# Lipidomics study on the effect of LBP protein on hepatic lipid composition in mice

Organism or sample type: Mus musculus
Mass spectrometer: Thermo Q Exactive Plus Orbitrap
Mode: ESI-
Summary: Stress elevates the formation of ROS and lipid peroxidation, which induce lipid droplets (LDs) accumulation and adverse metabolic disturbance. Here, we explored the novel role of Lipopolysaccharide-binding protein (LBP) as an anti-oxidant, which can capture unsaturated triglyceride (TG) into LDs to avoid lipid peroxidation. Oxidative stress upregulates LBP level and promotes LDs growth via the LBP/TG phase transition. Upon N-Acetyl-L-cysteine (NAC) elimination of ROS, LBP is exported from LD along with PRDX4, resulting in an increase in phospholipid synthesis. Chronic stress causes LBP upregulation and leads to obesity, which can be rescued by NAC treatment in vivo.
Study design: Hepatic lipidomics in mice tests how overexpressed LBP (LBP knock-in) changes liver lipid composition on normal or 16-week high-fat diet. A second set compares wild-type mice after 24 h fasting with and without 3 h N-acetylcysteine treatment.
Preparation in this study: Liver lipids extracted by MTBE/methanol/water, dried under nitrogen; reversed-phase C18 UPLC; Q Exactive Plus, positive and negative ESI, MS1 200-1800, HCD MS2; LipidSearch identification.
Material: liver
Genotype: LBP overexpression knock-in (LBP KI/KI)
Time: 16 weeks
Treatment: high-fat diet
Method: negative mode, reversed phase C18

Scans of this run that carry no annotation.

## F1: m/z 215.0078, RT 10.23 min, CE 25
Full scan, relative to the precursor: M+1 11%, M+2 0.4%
215.008,10000
215.057,77
215.126,53

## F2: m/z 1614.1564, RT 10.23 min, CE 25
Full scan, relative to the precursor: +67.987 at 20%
88.284,331
168.041,502
224.067,316
255.231,3035
259.242,512
281.246,10000
283.262,3677
303.230,9712
480.304,609
508.337,875
744.550,7837
745.549,505
794.565,8340
795.580,468
854.582,314

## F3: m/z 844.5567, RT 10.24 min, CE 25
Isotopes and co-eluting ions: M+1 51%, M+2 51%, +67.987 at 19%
227.288,540
259.240,406
283.262,3445
303.230,10000
303.270,425
508.333,509
794.402,463
794.565,4189

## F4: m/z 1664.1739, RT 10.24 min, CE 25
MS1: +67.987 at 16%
259.241,526
283.262,3794
303.230,10000
508.337,859
794.565,7681
795.570,413
854.588,319

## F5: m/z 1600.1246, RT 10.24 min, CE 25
78.957,370
140.010,610
196.036,490
229.193,608
283.235,1461
283.267,5420
327.230,10000
328.233,443
480.306,1842
790.534,8320
791.539,815

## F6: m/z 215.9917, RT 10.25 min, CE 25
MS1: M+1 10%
144.007,217
215.991,10000

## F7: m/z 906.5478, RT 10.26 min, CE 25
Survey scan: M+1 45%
79.956,383
96.958,10000

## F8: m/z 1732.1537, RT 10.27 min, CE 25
95.091,1216
106.300,1199
112.984,10000
186.338,1170
229.970,1774
229.993,1599
292.298,1234
329.907,1465
367.418,1263
445.185,1223
458.469,1233
486.937,1548
708.537,1461
920.498,1531

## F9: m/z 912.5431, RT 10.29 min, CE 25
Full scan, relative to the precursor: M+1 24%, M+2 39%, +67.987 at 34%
96.959,522
102.955,10000
110.933,465
110.941,404
126.903,2338
129.107,380
173.149,432
281.246,486
354.828,433
619.151,407
787.734,467

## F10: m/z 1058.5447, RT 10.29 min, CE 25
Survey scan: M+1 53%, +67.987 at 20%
112.984,10000
136.908,476
180.971,1028
248.896,324
248.958,604

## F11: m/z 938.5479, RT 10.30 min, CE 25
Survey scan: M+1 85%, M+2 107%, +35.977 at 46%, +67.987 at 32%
126.903,6875
128.957,10000
227.259,2201
245.167,1947
303.230,7192
398.932,2241
615.116,2228
794.561,4192

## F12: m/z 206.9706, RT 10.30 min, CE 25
118.991,1510
162.981,10000
206.971,4570

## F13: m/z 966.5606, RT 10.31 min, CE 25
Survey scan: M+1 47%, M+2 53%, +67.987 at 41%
80.850,313
100.146,311
112.984,10000
180.971,905
301.559,909
819.232,359

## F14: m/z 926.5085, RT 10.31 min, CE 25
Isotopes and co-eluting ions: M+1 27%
108.027,1582
112.984,9258
114.022,1853
218.050,1544
283.264,5249
327.230,8960
609.076,1746
790.533,10000

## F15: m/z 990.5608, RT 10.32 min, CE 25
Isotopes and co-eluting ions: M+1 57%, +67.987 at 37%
112.984,10000
180.971,885

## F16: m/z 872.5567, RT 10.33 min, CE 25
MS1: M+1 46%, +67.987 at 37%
112.984,10000
281.248,345

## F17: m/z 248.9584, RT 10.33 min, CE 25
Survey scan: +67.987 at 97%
112.984,10000
136.908,318
180.910,1758

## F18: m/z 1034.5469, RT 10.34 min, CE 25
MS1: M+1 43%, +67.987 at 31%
112.984,10000
113.033,670
144.897,758
180.971,1385
539.821,732

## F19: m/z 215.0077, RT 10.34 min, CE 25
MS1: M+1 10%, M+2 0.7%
214.958,57
215.008,10000
215.047,65
215.057,86
215.126,61

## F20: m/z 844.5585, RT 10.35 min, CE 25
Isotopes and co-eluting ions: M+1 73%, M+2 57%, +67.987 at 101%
81.075,738
168.041,1086
227.280,944
283.262,3352
303.231,10000
411.475,862
429.136,731
508.338,794
776.543,789
794.568,5747

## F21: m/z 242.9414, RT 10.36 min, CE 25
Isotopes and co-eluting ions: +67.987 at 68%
146.959,2820
174.954,10000

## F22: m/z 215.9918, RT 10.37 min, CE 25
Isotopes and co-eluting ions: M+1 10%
144.007,246
215.992,10000

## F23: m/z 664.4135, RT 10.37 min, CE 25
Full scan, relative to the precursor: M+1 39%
126.903,10000

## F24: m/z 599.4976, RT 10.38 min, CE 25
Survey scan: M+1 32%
181.115,5747
190.927,10000
210.245,5542
232.807,5273

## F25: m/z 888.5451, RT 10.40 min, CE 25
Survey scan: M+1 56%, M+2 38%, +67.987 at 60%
102.955,10000
279.230,385
283.261,446
478.927,342
628.034,375
748.524,378

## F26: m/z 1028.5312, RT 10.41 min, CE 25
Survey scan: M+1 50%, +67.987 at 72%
146.959,1245
174.954,10000
242.941,971

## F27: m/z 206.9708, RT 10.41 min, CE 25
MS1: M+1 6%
118.991,1548
162.981,10000
206.971,4448

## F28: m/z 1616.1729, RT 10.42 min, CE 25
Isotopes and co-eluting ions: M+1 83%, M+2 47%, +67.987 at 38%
168.042,374
279.231,10000
283.262,2998
301.541,660
508.339,462
770.566,6831
830.596,309

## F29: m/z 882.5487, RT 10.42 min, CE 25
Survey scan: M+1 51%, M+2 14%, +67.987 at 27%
79.955,504
96.958,10000

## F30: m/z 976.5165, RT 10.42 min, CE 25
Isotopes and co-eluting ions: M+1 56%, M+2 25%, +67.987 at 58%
102.947,4541
145.940,689
146.937,10000
163.966,309
190.927,5669
218.274,347
243.087,324

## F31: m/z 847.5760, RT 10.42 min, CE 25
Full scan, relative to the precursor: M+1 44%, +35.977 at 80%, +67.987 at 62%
144.898,7925
279.232,10000
282.098,6953
439.906,6948

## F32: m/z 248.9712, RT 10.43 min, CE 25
112.984,1287
180.911,149
248.971,10000

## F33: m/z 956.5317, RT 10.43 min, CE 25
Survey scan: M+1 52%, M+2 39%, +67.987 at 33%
102.955,10000
112.984,1355
136.069,829
196.067,796
242.011,854
518.481,944
550.146,912
571.319,1027
674.194,933
817.798,948

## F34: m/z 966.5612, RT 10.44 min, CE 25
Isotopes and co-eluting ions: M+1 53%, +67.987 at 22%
112.984,10000
180.971,839

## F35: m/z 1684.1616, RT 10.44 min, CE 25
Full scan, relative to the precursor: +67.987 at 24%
112.984,10000
279.231,1682
283.262,582
770.565,1353

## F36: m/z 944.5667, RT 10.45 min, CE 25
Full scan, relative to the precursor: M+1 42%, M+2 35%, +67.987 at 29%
102.987,771
111.153,488
115.919,726
130.982,3845
158.977,10000
163.056,460
199.131,515
354.880,475
425.346,445
512.810,525

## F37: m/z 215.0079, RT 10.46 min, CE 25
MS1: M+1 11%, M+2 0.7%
214.959,69
215.008,10000
215.056,74

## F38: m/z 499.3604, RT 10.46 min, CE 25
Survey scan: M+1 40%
125.095,10000
128.919,815
144.902,677
148.140,790
174.140,711
187.096,4546
229.051,717
243.122,4438
255.231,8833
256.955,604
261.133,6206
481.290,641
499.363,5010

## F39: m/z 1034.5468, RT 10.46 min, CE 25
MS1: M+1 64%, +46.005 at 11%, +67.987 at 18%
112.984,10000
180.897,424
180.970,1020
248.959,488

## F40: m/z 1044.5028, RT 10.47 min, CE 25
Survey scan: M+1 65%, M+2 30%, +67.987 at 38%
102.947,3965
145.940,1167
146.937,9370
170.040,847
174.955,1771
181.986,833
190.927,10000
612.742,782
727.181,807
785.948,1069
814.728,809
